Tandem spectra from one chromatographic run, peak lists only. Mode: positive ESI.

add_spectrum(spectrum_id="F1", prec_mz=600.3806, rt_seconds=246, mass=[242.1526, 171.1158, 143.1201, 299.1748, 313.2261, 228.1371, 341.2223, 398.2452, 359.2355, 310.2156, 172.1199, 370.2458, 243.1556, 203.1422, 229.1554, 412.2595, 197.1300, 483.3331, 296.2000, 215.1417, 270.1860, 260.1618, 211.1842, 239.1777, 144.1222, 225.1597, 511.3297, 201.1233], ab=[100, 92, 59, 26, 23, 19, 18, 18, 17, 17, 16, 16, 14, 13, 10, 10, 10, 10, 10, 9, 9, 8, 8, 8, 8, 8, 8, 7])

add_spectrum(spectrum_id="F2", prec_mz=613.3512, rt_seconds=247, mass=[613.3510, 292.0992, 180.1055, 196.0985, 215.1420, 209.0939, 157.1362, 200.1443, 310.1372, 286.1404, 272.0753, 120.0843, 230.1164, 293.0971, 123.0479, 201.1257, 348.1477, 208.1080, 229.1589, 127.0390, 173.1295, 241.1321, 104.0535, 529.2235, 610.3389, 136.0764, 611.2896, 175.0841], ab=[100, 30, 12, 9, 8, 7, 6, 6, 6, 6, 6, 6, 5, 5, 5, 5, 5, 5, 5, 5, 5, 5, 5, 5, 5, 4, 4, 4])

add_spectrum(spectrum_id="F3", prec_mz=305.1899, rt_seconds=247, mass=[180.1040, 181.1071, 121.0904, 120.0834, 138.0926, 162.0938, 126.0936, 136.1169, 243.1206, 146.0710, 164.0707, 260.1172, 166.0891, 231.1493, 303.3098, 122.0610, 134.0653, 187.1398, 303.2148], ab=[100, 16, 14, 12, 11, 8, 6, 5, 5, 4, 4, 4, 4, 3, 3, 3, 3, 3, 3])

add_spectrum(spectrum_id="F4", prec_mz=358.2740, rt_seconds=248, mass=[199.1825, 245.1895, 201.1270, 214.0551, 196.0989, 139.0598, 120.0840, 246.2010, 266.1180, 150.0635, 133.1073, 197.1004, 240.0710, 213.1345, 158.0985, 163.0891, 312.1391, 210.1392, 340.1494, 249.1129, 110.0698, 240.0131, 108.0900, 356.1629, 143.1147, 227.1787, 344.1591, 180.1025], ab=[100, 70, 40, 33, 30, 25, 24, 22, 22, 19, 18, 17, 17, 17, 16, 16, 16, 16, 16, 16, 16, 16, 15, 15, 15, 15, 15, 15])

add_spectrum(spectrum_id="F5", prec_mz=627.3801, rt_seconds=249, mass=[270.1845, 245.1165, 171.1148, 120.0824, 136.0770, 334.1461, 625.2521, 143.1214, 271.1866, 211.1452, 284.2039, 296.1184, 625.2971, 180.1055, 215.1432, 173.1299, 199.1831, 172.1170, 137.0616, 342.1412, 160.0785, 344.1721, 231.0693, 225.1646, 581.1948, 116.0740, 121.0859, 294.1404], ab=[100, 67, 31, 22, 21, 18, 17, 16, 16, 16, 16, 15, 14, 14, 14, 13, 13, 12, 12, 12, 12, 12, 12, 12, 11, 11, 11, 11])

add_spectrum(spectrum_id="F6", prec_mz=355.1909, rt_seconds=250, mass=[196.0992, 180.0685, 198.0781, 138.0564, 166.0536, 136.0764, 197.1021, 152.0724, 180.1075, 184.0609, 126.0937, 112.0750, 164.0706, 199.1824, 148.0402, 120.0828, 196.1528, 199.0808, 124.0770, 181.0687, 212.0929, 122.0623, 170.0826, 177.0617, 191.1082, 194.0873, 115.0871, 146.0884], ab=[100, 28, 27, 17, 14, 14, 14, 7, 7, 6, 6, 6, 5, 5, 5, 5, 4, 4, 4, 4, 4, 4, 4, 4, 4, 4, 4, 3])

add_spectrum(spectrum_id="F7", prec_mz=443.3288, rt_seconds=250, mass=[185.1673, 199.1834, 159.0947, 213.1613, 229.1580, 231.1712, 227.1804, 187.1451, 331.1301, 215.1405, 120.0823, 193.1102, 181.1102, 186.1654, 276.1299, 249.1288, 136.0776, 217.1548, 171.1512, 156.0771, 166.0874, 201.1283, 188.0782, 408.2002, 176.1111, 265.0607, 180.1041, 269.1434], ab=[100, 65, 46, 45, 40, 40, 39, 34, 34, 33, 32, 31, 31, 31, 30, 29, 29, 28, 26, 25, 24, 24, 24, 23, 22, 22, 22, 22])

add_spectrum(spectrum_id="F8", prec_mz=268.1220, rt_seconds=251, mass=[151.0409, 166.0883, 184.0987, 169.0508, 100.0785, 138.0929, 268.1224, 124.0779, 167.0914, 189.0934, 168.0668, 152.0443, 153.0563, 122.0633, 147.0448, 101.0608, 125.0610, 161.0609, 121.0869, 120.0830, 161.0985, 189.0559, 96.0828, 162.0957, 207.1055, 125.0790, 148.0783, 149.0603], ab=[100, 91, 48, 44, 31, 30, 23, 17, 14, 14, 12, 11, 10, 9, 8, 8, 7, 7, 7, 6, 6, 6, 5, 5, 5, 5, 5, 5])

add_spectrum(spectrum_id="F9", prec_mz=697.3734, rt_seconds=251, mass=[697.3729, 180.1050, 136.0767, 229.1587, 164.0725, 166.0860, 256.1262, 238.1064, 695.2505, 165.0695, 110.0731, 217.1170, 363.1475, 680.2598, 288.0835, 269.1638, 265.1574, 187.1101, 120.0807, 129.1042, 173.0678, 380.1592, 455.1538, 489.1836, 695.3240, 275.0923, 182.0830, 695.3804], ab=[100, 2, 2, 2, 1, 1, 1, 1, 1, 1, 1, 1, 1, 1, 1, 1, 1, 1, 1, 1, 1, 1, 1, 1, 1, 1, 1, 1])

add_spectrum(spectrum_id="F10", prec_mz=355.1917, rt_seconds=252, mass=[196.0990, 198.0793, 136.0776, 180.0680, 197.1029, 126.0921, 138.0569, 199.1844, 212.0930, 166.0517, 184.0626, 199.0827, 195.1492, 170.0858, 180.1064, 192.1144], ab=[100, 20, 15, 15, 14, 12, 12, 8, 6, 5, 5, 5, 4, 4, 3, 3])

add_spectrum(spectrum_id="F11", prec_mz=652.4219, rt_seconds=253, mass=[182.0834, 164.0728, 133.0874, 177.1156, 347.1601, 183.0873, 165.0740, 307.1713, 180.1056, 635.3998, 331.1672, 221.1415, 136.0774, 181.0492, 348.1366, 289.1499, 636.4008, 344.1722, 134.0909, 633.2133, 334.1405, 268.0998, 178.1142, 329.1492, 652.4243, 349.1257, 192.1018, 632.2500], ab=[100, 85, 74, 45, 32, 30, 29, 23, 23, 22, 21, 20, 19, 18, 15, 14, 14, 14, 13, 13, 13, 13, 12, 12, 12, 12, 11, 11])

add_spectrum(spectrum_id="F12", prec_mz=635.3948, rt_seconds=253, mass=[335.1392, 309.1841, 315.1387, 182.0834, 164.0724, 291.1741, 347.1643, 133.0869, 136.0758, 180.1027, 311.1365, 166.0889, 126.0919, 129.1042, 448.2327, 589.3152, 229.1209, 177.1155, 183.0826, 309.1270, 283.1488, 229.1566, 245.1894, 633.2307, 284.1598, 120.0819, 215.1399, 311.1929], ab=[100, 95, 88, 75, 73, 71, 61, 58, 46, 46, 45, 45, 44, 42, 42, 38, 35, 33, 32, 31, 31, 29, 29, 29, 28, 28, 28, 26])

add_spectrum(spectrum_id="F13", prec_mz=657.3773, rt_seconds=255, mass=[657.3757, 182.0849, 164.0731, 229.1556, 347.1598, 180.1028, 331.1643, 173.1296, 215.1424, 345.1836, 655.3026, 149.0650, 155.0846, 139.0425, 386.1596, 205.0970, 201.1227, 289.1425, 348.1536, 152.0739, 136.0783, 402.1253, 333.1479, 229.1137, 327.1510, 335.1513, 421.1421, 181.1076], ab=[100, 47, 33, 28, 24, 23, 23, 18, 17, 17, 16, 16, 16, 15, 15, 14, 14, 14, 14, 14, 14, 13, 13, 13, 12, 12, 12, 12])

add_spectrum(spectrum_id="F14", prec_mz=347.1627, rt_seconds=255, mass=[317.0335, 347.1620, 180.1045, 204.0652, 329.1198, 283.1141, 166.0875, 209.0976, 318.0388, 311.1031, 332.0524, 120.0832, 245.1221, 165.0564, 177.0819, 181.1096, 169.1069, 227.0776, 189.0747, 315.0523, 178.0907, 168.0846, 256.1474, 140.0688, 164.0712, 281.0973, 303.1678, 284.1097], ab=[100, 51, 49, 33, 32, 19, 18, 18, 17, 17, 17, 16, 16, 16, 15, 15, 15, 14, 14, 13, 13, 13, 13, 13, 12, 12, 12, 12])

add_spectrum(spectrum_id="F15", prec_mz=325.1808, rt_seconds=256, mass=[164.0729, 136.0780, 182.0839, 165.0759, 137.0801], ab=[100, 57, 20, 11, 6])

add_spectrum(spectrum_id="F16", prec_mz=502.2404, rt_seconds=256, mass=[229.1566, 309.1481, 120.0820, 196.1091, 256.0774, 375.1570, 230.1601, 337.1882, 104.0536, 326.1213, 182.0831, 188.0753, 485.2160, 167.0864, 159.0923, 159.0622, 196.0616, 500.2139, 171.1141, 310.1498, 373.1146, 271.1002, 184.1136, 229.0652, 183.1504, 218.0859, 376.1676, 130.0887], ab=[100, 65, 18, 16, 15, 15, 14, 14, 13, 13, 13, 13, 12, 11, 11, 11, 10, 10, 10, 10, 10, 9, 9, 9, 9, 9, 9, 9])

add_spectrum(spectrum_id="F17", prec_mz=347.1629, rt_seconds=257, mass=[317.0334, 180.1034, 347.1675, 204.0642, 120.0835, 309.0898, 283.1091, 162.0916, 138.0632, 314.0473, 184.1167, 268.1018, 196.0869, 231.1284, 303.1826, 179.1205, 200.0804, 136.0774, 265.0816, 291.1789, 328.1580, 138.0914, 302.0787, 187.1156, 197.0711, 147.0453, 252.1054, 154.0831], ab=[100, 84, 42, 32, 30, 29, 27, 26, 26, 23, 21, 21, 20, 20, 20, 19, 19, 19, 19, 19, 19, 18, 18, 18, 18, 18, 17, 17])

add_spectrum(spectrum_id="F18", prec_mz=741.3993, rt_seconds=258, mass=[741.3995, 136.0796, 120.0835, 315.1453, 229.1523, 180.1046, 416.2040, 129.1055, 258.1216, 472.1753, 227.1119, 230.1232, 405.1518, 337.1312, 276.1583, 478.1823, 311.1335, 426.1589, 169.0640, 694.2731, 106.0481, 340.1642, 215.1430, 182.0836, 288.1342, 191.1126, 200.1076, 145.0626], ab=[100, 1, 1, 1, 1, 1, 1, 1, 1, 1, 1, 1, 1, 1, 1, 1, 1, 1, 1, 1, 1, 1, 1, 1, 1, 1, 1, 1])

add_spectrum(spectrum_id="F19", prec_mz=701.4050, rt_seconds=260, mass=[701.4045, 180.1037, 398.1955, 698.3693, 250.1601, 229.1635, 120.0812, 182.0828, 133.0893, 425.2472, 219.1162, 129.0703, 305.1916, 590.2147, 682.3223, 276.1096, 363.1558, 343.2041, 210.1097, 245.1152, 136.0770, 180.0676, 156.0793, 210.1602, 287.1543, 164.0769, 488.2103, 697.3744], ab=[100, 2, 2, 2, 2, 2, 2, 1, 1, 1, 1, 1, 1, 1, 1, 1, 1, 1, 1, 1, 1, 1, 1, 1, 1, 1, 1, 1])

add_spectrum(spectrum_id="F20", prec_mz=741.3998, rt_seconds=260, mass=[741.4006, 397.1818, 180.1042, 227.1042, 168.1037, 229.1238, 739.2798, 299.1823, 348.1869, 552.3064, 128.0741, 213.1266, 326.1873, 277.1173, 392.1968, 462.1889, 429.1725, 276.1050, 332.1687, 393.1804, 199.1834, 299.1447, 129.0974, 229.1599, 232.0967, 215.1367, 368.1815, 294.0869], ab=[100, 14, 9, 8, 8, 8, 8, 8, 7, 7, 7, 6, 6, 6, 6, 6, 6, 6, 6, 6, 6, 6, 5, 5, 5, 5, 5, 5])

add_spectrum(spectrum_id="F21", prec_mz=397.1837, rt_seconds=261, mass=[351.1776, 190.0899, 118.0679, 352.1797, 164.0734, 191.0925, 144.0831, 397.1830, 117.0720, 146.0986, 131.0749, 130.0671, 162.0939, 353.1831], ab=[100, 79, 20, 18, 16, 10, 7, 6, 5, 5, 4, 4, 3, 3])

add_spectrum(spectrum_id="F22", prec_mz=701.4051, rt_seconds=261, mass=[701.4052, 397.1794, 353.1043, 398.1841, 698.3678, 351.1692, 229.1584, 180.1026, 405.1796, 187.0696, 229.1219, 699.3970, 347.1872, 300.1599, 196.0627, 387.0777, 254.1375, 249.1297, 183.1143, 205.1053, 699.3091, 191.1229, 293.1937, 388.0782, 411.1219, 120.0866, 129.1006, 185.0992], ab=[100, 23, 18, 18, 16, 15, 14, 13, 11, 10, 10, 10, 9, 9, 8, 8, 8, 8, 8, 7, 7, 7, 7, 7, 7, 7, 7, 7])

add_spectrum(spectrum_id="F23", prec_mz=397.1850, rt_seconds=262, mass=[351.1779, 190.0900, 118.0678, 352.1799, 164.0733, 191.0927, 144.0834, 146.0991, 397.1834, 117.0723, 131.0751, 130.0676, 162.0942], ab=[100, 80, 19, 17, 16, 9, 7, 6, 6, 6, 5, 3, 3])

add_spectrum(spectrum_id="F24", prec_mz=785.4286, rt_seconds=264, mass=[785.4268, 229.1538, 180.1040, 261.1286, 391.1484, 231.0961, 299.1738, 203.1088, 300.1665, 197.0939, 414.2143, 477.1364, 221.1374, 168.1047, 433.2274, 424.2620, 217.1296, 440.2537, 373.2200, 155.0732, 343.1680, 783.3061, 182.0838, 211.1466, 213.1646, 305.1902, 467.2079, 316.1380], ab=[100, 2, 2, 1, 1, 1, 1, 1, 1, 1, 1, 1, 1, 1, 1, 1, 1, 1, 1, 1, 1, 1, 1, 1, 1, 1, 1, 1])

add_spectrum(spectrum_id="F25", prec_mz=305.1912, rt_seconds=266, mass=[180.1048, 120.0825, 138.0939, 181.1081, 121.0900, 243.1150, 244.1211, 182.1108, 166.0882, 134.0994, 303.1342, 164.0718, 125.0790, 184.1111, 108.0834, 242.0823, 215.0902, 132.0826, 126.0923, 136.0766, 107.0854, 211.0455, 162.0916], ab=[100, 19, 16, 15, 11, 9, 8, 6, 5, 5, 5, 4, 4, 4, 4, 4, 4, 4, 3, 3, 3, 3, 3])

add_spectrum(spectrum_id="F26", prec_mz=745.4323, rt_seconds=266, mass=[745.4335, 180.1033, 742.4017, 258.1266, 120.0833, 116.0710, 320.1335, 228.1364, 742.3300, 409.1694, 743.3152, 743.3945, 544.1959, 250.1556, 742.2933, 515.2902, 156.0774, 284.0695, 442.2858, 438.2186, 196.1491, 434.1973, 270.1359, 181.0508, 183.1188, 287.1491, 262.1212, 354.2137], ab=[100, 4, 3, 2, 2, 2, 2, 2, 2, 2, 2, 2, 2, 2, 1, 1, 1, 1, 1, 1, 1, 1, 1, 1, 1, 1, 1, 1])

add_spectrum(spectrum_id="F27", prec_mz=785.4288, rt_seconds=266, mass=[785.4280, 180.1039, 293.1872, 229.1579, 120.0800, 150.0878, 273.0889, 341.2253, 223.1168, 425.1674, 229.0671, 129.1042, 201.0844, 298.1419, 353.1773, 335.1801, 769.3228, 325.1503, 462.1726, 479.2739, 244.1007, 321.1479, 227.1787, 229.1180, 618.2867, 385.1819, 474.2230, 312.1481], ab=[100, 19, 15, 15, 11, 10, 10, 9, 9, 9, 9, 9, 9, 9, 9, 8, 8, 8, 8, 8, 8, 8, 8, 8, 8, 7, 7, 7])

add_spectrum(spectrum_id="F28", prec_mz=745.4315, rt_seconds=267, mass=[745.4333, 180.1025, 742.4147, 166.0889, 120.0799, 299.1400, 743.3245, 129.1062, 371.1949, 309.1879, 136.0811, 361.1599, 729.3247, 114.0672, 217.1105, 282.1751, 350.1107, 498.2241, 708.2557, 323.0534, 341.2292, 192.0368, 408.2238, 422.1753, 434.1663, 402.1850, 215.1208, 182.0874], ab=[100, 20, 13, 13, 10, 9, 9, 8, 8, 8, 8, 8, 8, 8, 7, 7, 7, 7, 7, 7, 7, 7, 7, 7, 7, 7, 7, 7])

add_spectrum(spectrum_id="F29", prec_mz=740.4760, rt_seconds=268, mass=[133.0891, 180.1039, 369.1539, 331.1653, 177.1107, 459.2166, 314.1627, 583.2329, 295.1342, 738.3098, 589.2093, 376.1597, 738.4101, 147.1148, 259.0918, 263.1071, 375.2214, 230.1190, 258.1242, 277.1631, 138.0701, 126.0941, 448.1804, 429.2227, 120.0826, 201.0958, 293.1854, 308.1172], ab=[100, 77, 69, 60, 60, 55, 55, 52, 52, 50, 48, 47, 46, 45, 45, 45, 45, 45, 44, 43, 43, 42, 42, 41, 41, 41, 40, 40])

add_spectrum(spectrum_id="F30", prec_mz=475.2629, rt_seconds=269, mass=[475.2648, 180.1038, 171.0796, 120.0826, 350.1735, 290.1524, 201.1262, 126.0943, 125.0723, 164.0714, 331.1346, 415.2411, 215.1431, 349.1542, 181.1105, 214.1370, 183.1176, 138.0947, 217.1399, 173.0953, 278.0981, 168.1041, 173.1304, 165.0654, 137.0673, 229.1590, 147.0617, 169.0660], ab=[100, 79, 22, 20, 17, 14, 14, 12, 12, 11, 10, 10, 10, 10, 10, 9, 9, 9, 9, 8, 8, 8, 8, 8, 8, 8, 8, 8])

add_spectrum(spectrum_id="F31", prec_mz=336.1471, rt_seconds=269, mass=[164.0741, 136.0775, 180.1053, 124.0773, 289.1602, 166.0852, 182.0831, 211.1169, 210.1185, 152.0726, 232.1189, 192.1021, 150.0946, 162.0558, 150.0609, 148.0770, 160.0810, 228.1626, 326.1255, 105.0733, 163.1177, 110.1005, 122.0645, 140.1111, 153.0600, 275.1490, 218.1610, 106.0677], ab=[100, 77, 57, 42, 40, 29, 24, 24, 23, 20, 20, 20, 19, 18, 17, 17, 17, 17, 17, 16, 15, 15, 15, 15, 15, 15, 15, 15])

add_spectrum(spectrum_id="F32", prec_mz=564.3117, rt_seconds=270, mass=[272.1280, 564.3126, 254.1172, 474.2790, 180.1049, 182.0948, 212.1061, 236.1078, 242.1190, 168.1038, 170.0949, 129.1043, 224.1067, 475.2846, 126.0949, 273.1303, 120.0842, 250.1877, 166.0850, 387.1726, 270.1124, 562.2983, 136.0767, 269.1258, 487.2751, 236.1451, 164.0838, 194.0951], ab=[100, 75, 50, 47, 35, 35, 34, 20, 18, 18, 17, 16, 15, 15, 13, 13, 12, 11, 11, 11, 10, 10, 9, 9, 9, 9, 9, 9])

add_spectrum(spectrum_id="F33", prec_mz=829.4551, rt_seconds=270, mass=[829.4557, 180.1016, 182.0828, 364.1328, 826.3479, 263.1394, 522.1801, 245.0854, 156.0806, 295.1653, 336.1595, 247.0978, 164.0745, 653.2065, 339.1917, 393.2037, 261.1282, 430.1664, 297.1580, 490.2251, 138.0947, 187.0794, 501.2786, 341.1279, 310.1166, 503.2587, 168.0697, 291.1752], ab=[100, 8, 8, 4, 4, 4, 4, 3, 3, 3, 3, 3, 3, 3, 3, 3, 3, 3, 3, 3, 3, 3, 3, 3, 3, 3, 2, 2])

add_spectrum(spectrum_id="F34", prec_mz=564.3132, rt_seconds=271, mass=[272.1276, 564.3106, 474.2778, 212.1081, 180.1042, 254.1168, 168.1030, 242.1184, 166.0882, 136.0796, 235.1160, 236.1080, 164.0790, 173.0955, 327.1117, 475.2893, 562.2211, 160.0767, 228.1393, 182.0965, 258.1115, 187.1456, 335.2084, 129.1044, 243.0688, 110.0734, 224.1033, 256.1283], ab=[100, 61, 48, 47, 45, 32, 30, 26, 25, 21, 19, 19, 18, 18, 17, 17, 16, 16, 16, 16, 16, 16, 16, 15, 15, 14, 14, 14])

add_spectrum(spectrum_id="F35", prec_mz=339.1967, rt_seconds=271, mass=[164.0735, 136.0780, 182.0840, 165.0761, 137.0813], ab=[100, 50, 19, 11, 5])

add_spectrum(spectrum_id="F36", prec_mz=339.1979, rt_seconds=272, mass=[164.0733, 136.0779, 182.0841, 165.0757, 137.0813], ab=[100, 53, 19, 9, 4])

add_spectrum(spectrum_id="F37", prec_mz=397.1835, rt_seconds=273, mass=[351.1767, 190.0895, 272.1323, 273.1327, 352.1792, 118.0669, 164.0735, 180.1043, 191.0938, 144.0842, 130.0673, 150.0928, 162.0918, 395.2058, 131.0760, 181.1023, 146.0986, 274.1343, 165.0569, 176.0724, 212.1105, 198.0927, 395.1552, 135.0858, 397.1837, 165.0737, 353.1850, 300.0859], ab=[100, 78, 69, 22, 21, 18, 15, 14, 10, 9, 9, 8, 7, 7, 6, 6, 6, 6, 6, 5, 5, 5, 4, 4, 4, 4, 4, 4])

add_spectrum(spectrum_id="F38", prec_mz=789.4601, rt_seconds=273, mass=[789.4587, 180.1042, 787.4276, 120.0847, 182.0880, 158.0803, 245.1823, 164.0743, 173.0864, 229.1316, 305.1920, 786.4330, 577.6602, 466.2491, 168.1063, 303.1777, 529.2791, 159.0845, 229.1609, 205.0959, 390.1664, 219.1218, 260.1455, 474.1787, 148.0593, 359.1092, 490.1650, 155.0711], ab=[100, 21, 12, 12, 11, 11, 10, 10, 10, 9, 9, 9, 9, 8, 8, 8, 8, 8, 8, 7, 7, 7, 7, 7, 7, 7, 7, 7])

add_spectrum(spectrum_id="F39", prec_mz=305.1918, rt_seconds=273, mass=[180.1051, 138.0937, 245.1690, 108.0836, 120.0832, 124.0778, 166.0889, 181.1082, 162.0943, 121.0902, 167.0956, 168.1023, 246.1711, 134.0969, 217.1740, 231.1296, 122.0986, 110.0967], ab=[100, 20, 18, 18, 16, 15, 14, 12, 10, 9, 4, 4, 4, 3, 3, 3, 3, 3])

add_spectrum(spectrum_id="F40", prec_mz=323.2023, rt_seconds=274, mass=[180.1042, 108.0827, 182.1200, 122.0982, 168.1045, 245.1691, 124.0780, 138.0935, 156.1034, 181.1084, 164.1087, 166.0885, 162.0935, 263.1768, 126.0952, 125.0799, 167.0957, 109.0880, 183.1238, 232.1390, 150.0935, 196.0996, 220.1375, 305.1907, 120.0832, 136.1135, 258.1188, 95.0864], ab=[100, 64, 57, 36, 33, 24, 19, 17, 16, 16, 16, 15, 11, 10, 9, 9, 8, 8, 8, 8, 8, 7, 7, 7, 7, 6, 6, 5])

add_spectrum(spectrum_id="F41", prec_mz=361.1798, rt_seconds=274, mass=[204.0662, 361.1785, 180.1026, 359.1709, 220.1345, 126.0935, 178.0901, 110.0756, 139.0475, 211.1546, 167.1168, 230.1258, 136.0774, 242.1187, 137.0978, 187.1468, 131.0723, 154.1328, 184.0425, 257.0572, 295.1184, 253.1621, 175.1239, 159.1204, 197.1342, 170.1039, 303.1306, 331.0443], ab=[100, 71, 28, 15, 15, 15, 14, 13, 13, 13, 12, 12, 12, 12, 11, 11, 11, 11, 10, 10, 10, 10, 10, 10, 10, 10, 10, 10])

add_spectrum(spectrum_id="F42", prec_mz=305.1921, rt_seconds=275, mass=[180.1051, 124.0781, 138.0941, 245.1688, 108.0832, 166.0891, 181.1083, 120.0832, 162.0945, 121.0902, 167.0954, 95.0877, 110.0988, 232.1370], ab=[100, 18, 17, 17, 16, 14, 11, 11, 10, 10, 5, 5, 3, 3])

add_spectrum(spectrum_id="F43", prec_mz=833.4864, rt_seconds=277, mass=[833.4883, 305.1895, 180.1034, 829.4606, 444.2576, 168.1049, 830.4633, 181.0524, 187.1074, 831.4666, 312.1577, 133.0912, 155.0777, 293.1873, 129.1021, 398.2086, 830.2523, 359.1575, 831.3350, 211.1518, 435.2043, 126.0949, 294.1942, 230.1609, 315.1340, 514.1989, 585.3060, 444.1280], ab=[100, 13, 13, 6, 6, 6, 5, 4, 4, 4, 4, 4, 4, 3, 3, 3, 3, 3, 3, 3, 3, 3, 3, 3, 3, 3, 3, 3])

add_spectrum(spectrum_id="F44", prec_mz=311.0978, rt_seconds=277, mass=[223.0784, 251.0739, 147.0462, 224.0794, 249.0927, 237.0935, 252.0785, 195.0826, 233.0649, 247.0792, 253.0928, 231.0856, 166.0880, 219.0850, 173.0593, 211.0773, 120.0841, 136.0771, 143.0740, 131.0490, 248.1091, 295.1180, 220.0883, 232.0868, 254.0874, 167.0851, 294.1198, 221.1034], ab=[100, 53, 26, 24, 23, 21, 20, 20, 17, 17, 16, 15, 14, 14, 14, 14, 13, 13, 13, 13, 13, 13, 12, 11, 11, 11, 11, 11])

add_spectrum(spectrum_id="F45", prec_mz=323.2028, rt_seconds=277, mass=[180.1050, 108.0832, 168.1050, 166.0886, 138.0938, 245.1689, 156.1057, 124.0782, 150.0940, 120.0819, 247.1481, 181.1069, 109.0878, 283.1707, 232.1356, 121.0908, 162.0945, 232.1021, 165.1043, 305.1895, 169.1064, 231.1262, 167.0963, 246.1749, 95.0884, 110.0979, 122.0976, 276.1281], ab=[100, 63, 34, 24, 20, 19, 13, 12, 11, 10, 9, 8, 7, 6, 6, 6, 6, 5, 5, 5, 5, 5, 5, 4, 4, 4, 3, 3])

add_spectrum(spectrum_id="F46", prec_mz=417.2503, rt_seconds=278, mass=[180.1043, 159.0946, 170.0651, 359.1176, 139.0431, 143.1198, 145.0770, 133.0888, 120.0837, 145.1023, 132.0831, 222.0779, 285.0969, 130.0661, 258.1624, 305.1019, 261.1445, 256.0646, 322.1755, 275.1451, 200.1470, 285.1332, 271.1482, 281.0832, 375.1892, 232.0841, 110.0740, 242.1263], ab=[100, 50, 22, 20, 19, 18, 18, 17, 16, 15, 15, 15, 14, 14, 14, 14, 14, 13, 13, 13, 13, 13, 13, 13, 13, 13, 13, 12])

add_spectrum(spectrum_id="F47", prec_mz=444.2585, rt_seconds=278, mass=[301.1605, 302.1621, 152.0731, 168.1042, 444.2572, 317.1552, 229.1378, 154.0900, 166.0888, 227.1227, 319.1712, 283.1498, 426.2473, 180.1052, 241.1384, 134.0628, 259.1467, 228.1312, 141.0671, 318.1590, 293.1938, 126.0946, 299.1452, 108.0846, 150.0948, 303.1690, 136.0786, 284.1359], ab=[100, 22, 21, 16, 16, 15, 15, 11, 11, 11, 11, 10, 10, 10, 8, 8, 7, 7, 6, 6, 6, 5, 5, 4, 4, 4, 4, 4])

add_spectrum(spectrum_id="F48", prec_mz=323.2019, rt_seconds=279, mass=[180.1047, 108.0833, 168.1045, 166.0888, 138.0941, 245.1698, 124.0768, 121.0897, 181.1073, 156.1046, 150.0925, 247.1483, 109.0859, 120.0829, 162.0927, 232.1380, 232.1000, 167.0954, 305.1909, 169.1079, 283.1698, 246.1727, 229.1356, 110.0983, 111.0583, 136.0793, 95.0871, 218.1185], ab=[100, 71, 47, 28, 23, 22, 17, 14, 11, 10, 9, 8, 7, 7, 7, 6, 6, 5, 5, 5, 5, 4, 4, 4, 4, 4, 4, 3])

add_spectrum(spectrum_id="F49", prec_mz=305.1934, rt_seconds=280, mass=[180.1055, 138.0943, 245.1695, 124.0783, 166.0895, 108.0835, 120.0838, 181.1084, 162.0943, 121.0912, 167.0955, 95.0876, 168.1044, 110.0981, 217.1740], ab=[100, 22, 17, 17, 15, 15, 11, 10, 10, 9, 5, 3, 3, 3, 3])

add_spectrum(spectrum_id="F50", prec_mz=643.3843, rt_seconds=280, mass=[305.1924, 180.1057, 166.0894, 306.1954, 245.1700, 168.1050, 181.1079, 138.0930, 182.0838, 167.0931], ab=[100, 71, 27, 21, 18, 9, 8, 8, 6, 4])

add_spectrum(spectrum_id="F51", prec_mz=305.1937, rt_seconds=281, mass=[180.1062, 108.0838, 138.0943, 245.1702, 124.0790, 166.0892, 181.1084, 120.0837, 121.0909, 162.0945, 95.0881, 167.0952, 217.1741, 168.1042], ab=[100, 21, 21, 18, 17, 16, 12, 12, 10, 10, 5, 4, 3, 3])

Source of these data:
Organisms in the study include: Homo sapiens, Rattus norvegicus
Instrument: maXis
Preparation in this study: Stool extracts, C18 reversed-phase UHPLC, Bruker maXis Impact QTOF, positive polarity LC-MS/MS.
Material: stool
Method: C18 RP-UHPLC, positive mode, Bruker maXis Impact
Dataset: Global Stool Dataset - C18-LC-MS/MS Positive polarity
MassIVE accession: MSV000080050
